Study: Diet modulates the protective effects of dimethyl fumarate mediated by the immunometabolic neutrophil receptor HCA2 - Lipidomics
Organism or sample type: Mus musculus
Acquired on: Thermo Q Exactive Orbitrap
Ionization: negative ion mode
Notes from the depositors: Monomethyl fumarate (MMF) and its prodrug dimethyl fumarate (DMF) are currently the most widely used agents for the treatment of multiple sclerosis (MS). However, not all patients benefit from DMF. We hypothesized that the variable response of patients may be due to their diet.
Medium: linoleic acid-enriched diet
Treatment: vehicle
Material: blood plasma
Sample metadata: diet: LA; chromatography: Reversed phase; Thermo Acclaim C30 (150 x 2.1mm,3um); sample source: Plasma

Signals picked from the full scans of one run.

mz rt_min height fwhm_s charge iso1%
962.718 13.87 2.8e5 13 1 45
673.576 13.87 2.2e5 13 - -
700.613 13.87 2.1e5 10 1 53
646.557 13.87 1.9e5 13 - -
1571.374 13.87 1.9e5 13 - -
1605.370 13.87 1.7e5 10 - -
1740.846 13.87 1.5e5 13 1 117
1092.646 13.87 1.2e5 13 - -
1076.711 13.87 1.1e5 16 - -
976.646 13.87 7.4e4 13 - -
1808.836 13.87 6.0e4 13 - -
1160.635 13.87 5.1e4 13 - -
311.203 13.87 4.5e4 22 - -
1452.899 13.94 3.5e5 16 1 87
1219.809 13.94 1.3e5 13 1 81
788.584 13.99 7.4e5 16 1 47
828.596 13.99 3.0e5 12 1 60
846.567 13.99 2.8e5 16 1 51
820.611 13.99 2.5e5 22 1 50
849.674 13.99 2.0e5 16 1 60
918.663 13.99 1.4e5 15 1 57
856.572 13.99 1.3e5 12 - -
828.661 13.99 1.1e5 12 - -
624.560 13.99 8.3e4 16 - -
941.666 13.99 7.0e4 12 - -
1500.920 14.04 5.3e5 12 1 82
868.647 14.04 4.5e5 24 - -
873.678 14.04 3.2e5 19 1 57
914.556 14.04 1.5e5 19 - -
982.544 14.04 1.4e5 19 - -
838.561 14.04 7.7e4 20 - -
924.559 14.04 6.4e4 12 - -
936.634 14.04 6.0e4 18 - -
1118.517 14.04 5.3e4 12 - -
906.549 14.04 3.9e4 12 - -
752.563 14.10 1.2e6 12 1 44
930.654 14.10 5.2e5 15 1 56
852.633 14.10 3.3e5 12 1 52
820.551 14.10 2.1e5 15 1 54
1265.814 14.10 1.7e5 15 1 72
998.641 14.10 1.6e5 15 1 49
802.644 14.10 1.3e5 12 - -
888.539 14.10 1.2e5 12 - -
956.526 14.10 1.0e5 12 - -
1066.627 14.10 8.6e4 12 - -
766.579 14.10 8.2e4 12 - -
756.640 14.10 7.4e4 14 - -
608.565 14.10 6.2e4 12 - -
757.625 14.15 2.7e5 25 1 44
1178.782 14.15 1.6e5 11 - -
662.612 14.15 1.3e5 14 - -
972.573 14.15 1.2e5 19 1 43
708.618 14.15 1.0e5 20 1 44
864.617 14.15 8.5e4 20 1 46
863.616 14.15 5.8e4 22 - -
1244.520 14.15 5.7e4 19 - -
1404.544 14.15 5.6e4 25 1 75
1044.619 14.15 5.4e4 22 1 78
1852.213 14.15 5.1e4 11 1 124
1921.201 14.15 5.0e4 11 - -
1203.547 14.15 4.9e4 19 - -
1133.594 14.15 4.5e4 19 1 108
1429.543 14.15 4.4e4 22 - -
1162.600 14.15 4.2e4 11 - -
1484.915 14.15 4.1e4 18 - -
2057.175 14.15 4.0e4 11 - -
1112.612 14.15 3.6e4 19 - -
874.613 14.15 3.6e4 16 - -
967.645 14.15 3.4e4 12 - -
982.602 14.20 1.1e6 19 1 51
786.605 14.20 9.0e5 19 1 54
1050.589 14.20 8.0e5 19 1 52
952.630 14.20 6.0e5 19 1 76
1118.577 14.20 5.6e5 19 1 56
1186.564 14.20 4.2e5 19 1 54
1020.618 14.20 3.9e5 19 1 74
870.567 14.20 3.5e5 13 1 60
812.585 14.20 3.4e5 17 1 57
1254.551 14.20 3.1e5 22 1 57
1088.605 14.20 2.4e5 19 1 94
1322.539 14.20 2.1e5 25 1 63
824.621 14.20 2.0e5 22 1 62
938.554 14.20 1.9e5 13 1 51
1156.593 14.20 1.8e5 22 1 89
869.682 14.20 1.8e5 19 1 70
1006.541 14.20 1.5e5 13 1 61
1390.526 14.20 1.4e5 25 1 63
1074.528 14.20 1.3e5 13 1 49
1224.579 14.20 1.2e5 22 1 96
1040.559 14.20 1.1e5 19 1 55
904.585 14.20 1.0e5 19 - -
1108.546 14.20 1.0e5 19 1 58
1292.569 14.20 8.5e4 19 1 95
1147.786 14.20 8.2e4 13 - -
1526.500 14.20 7.6e4 22 1 67
1268.564 14.20 7.2e4 22 1 52
1784.226 14.20 7.2e4 11 1 108
1716.240 14.20 6.9e4 11 1 99
1067.575 14.20 6.6e4 22 1 63
1176.532 14.20 6.5e4 22 1 70
1336.554 14.20 6.5e4 22 1 66
1135.563 14.20 6.5e4 19 - -
937.673 14.20 6.3e4 19 - -
1360.559 14.20 5.9e4 16 1 85
880.572 14.20 5.8e4 13 - -
1065.606 14.20 5.8e4 17 - -
1648.255 14.20 5.2e4 11 1 125
1201.582 14.20 5.0e4 17 - -
1312.509 14.20 4.8e4 16 - -
931.605 14.20 4.6e4 13 - -
1472.531 14.20 4.4e4 22 - -
1210.501 14.20 4.3e4 10 - -
1988.183 14.20 4.1e4 17 - -
999.591 14.20 4.1e4 17 - -
1891.233 14.20 3.5e4 16 - -
1010.590 14.20 3.4e4 11 - -
908.644 14.25 6.3e5 22 1 59
892.647 14.25 6.1e5 22 1 55
838.600 14.25 5.5e5 16 1 53
1193.793 14.25 1.5e5 13 1 69
976.633 14.25 1.4e5 22 1 58
906.586 14.25 1.2e5 19 1 56
1458.515 14.25 1.0e5 25 1 63
1142.515 14.25 6.7e4 13 - -
1028.627 14.25 6.2e4 16 1 71
1096.614 14.25 5.6e4 10 - -
1594.488 14.25 4.8e4 22 1 79
1112.555 14.25 4.4e4 10 - -
1271.534 14.25 4.3e4 19 - -
1164.602 14.25 3.7e4 13 - -
1180.542 14.25 3.6e4 13 - -
794.655 14.28 1.2e6 16 1 52
910.657 14.28 6.6e5 22 - -
884.685 14.28 1.5e5 10 1 64
960.636 14.28 1.2e5 19 1 64
978.647 14.28 1.2e5 19 - -
922.660 14.28 8.7e4 16 - -
1114.624 14.28 5.6e4 13 - -
940.674 14.32 1.2e6 13 1 58
1008.662 14.32 3.5e5 13 1 54
830.633 14.32 3.3e5 16 1 56
916.713 14.32 2.9e5 13 1 57
854.676 14.32 1.3e5 20 - -
1076.651 14.32 1.3e5 10 1 49
886.700 14.32 1.2e5 13 1 47
1144.642 14.32 9.6e4 10 - -
1046.637 14.32 6.8e4 25 - -
1213.622 14.32 5.1e4 16 - -
925.601 14.32 4.5e4 35 - -
889.677 14.36 4.8e5 13 1 54
864.658 14.36 4.7e5 17 1 46
1225.819 14.36 2.8e5 13 1 75
1179.814 14.36 1.8e5 11 1 66
716.527 14.36 1.8e5 17 1 45
1120.864 14.36 1.3e5 13 - -
828.579 14.36 9.4e4 29 - -
1293.805 14.36 9.1e4 11 - -
934.695 14.36 8.6e4 11 1 64
876.628 14.36 5.4e4 13 - -
992.588 14.36 4.2e4 16 - -
776.549 14.36 4.0e4 32 - -
409.312 14.36 3.7e4 31 - -
866.630 14.41 3.4e5 20 1 51
848.582 14.41 3.3e5 16 1 47
916.571 14.41 1.8e5 16 1 55
984.558 14.41 1.7e5 16 1 58
602.915 14.41 1.6e5 27 - -
1052.546 14.41 1.2e5 16 - -
315.042 14.41 1.2e5 89 - -
311.202 14.41 1.1e5 18 - -
732.594 14.41 9.7e4 24 - -
344.999 14.41 6.3e4 36 - -
459.328 14.41 5.9e4 51 - -
934.620 14.41 5.2e4 15 - -
792.615 14.46 6.8e5 25 1 48
680.622 14.46 4.3e5 13 1 46
702.547 14.46 3.0e5 18 1 40
873.644 14.46 2.7e5 35 1 30
726.629 14.46 2.0e5 16 1 64
1319.575 14.46 1.4e5 16 1 48
896.640 14.46 1.4e5 16 1 53
734.500 14.46 1.2e5 96 1 48
716.598 14.46 9.4e4 13 - -
1026.530 14.46 9.4e4 13 - -
1387.563 14.46 9.3e4 16 - -
860.601 14.46 6.6e4 16 - -
1162.506 14.46 5.9e4 13 - -
1455.552 14.46 5.7e4 13 - -
1230.495 14.46 4.1e4 20 - -
911.652 14.53 1.1e6 19 1 50
766.542 14.53 9.4e5 13 1 42
984.709 14.53 8.7e5 13 1 59
914.658 14.53 7.9e5 16 1 55
836.641 14.53 7.8e5 16 1 49
783.640 14.53 6.6e5 19 1 44
979.638 14.53 6.0e5 16 1 53
549.526 14.53 5.5e5 13 1 39
1470.907 14.53 5.4e5 16 1 64
1550.895 14.53 5.3e5 16 - -
1047.626 14.53 4.0e5 19 1 60
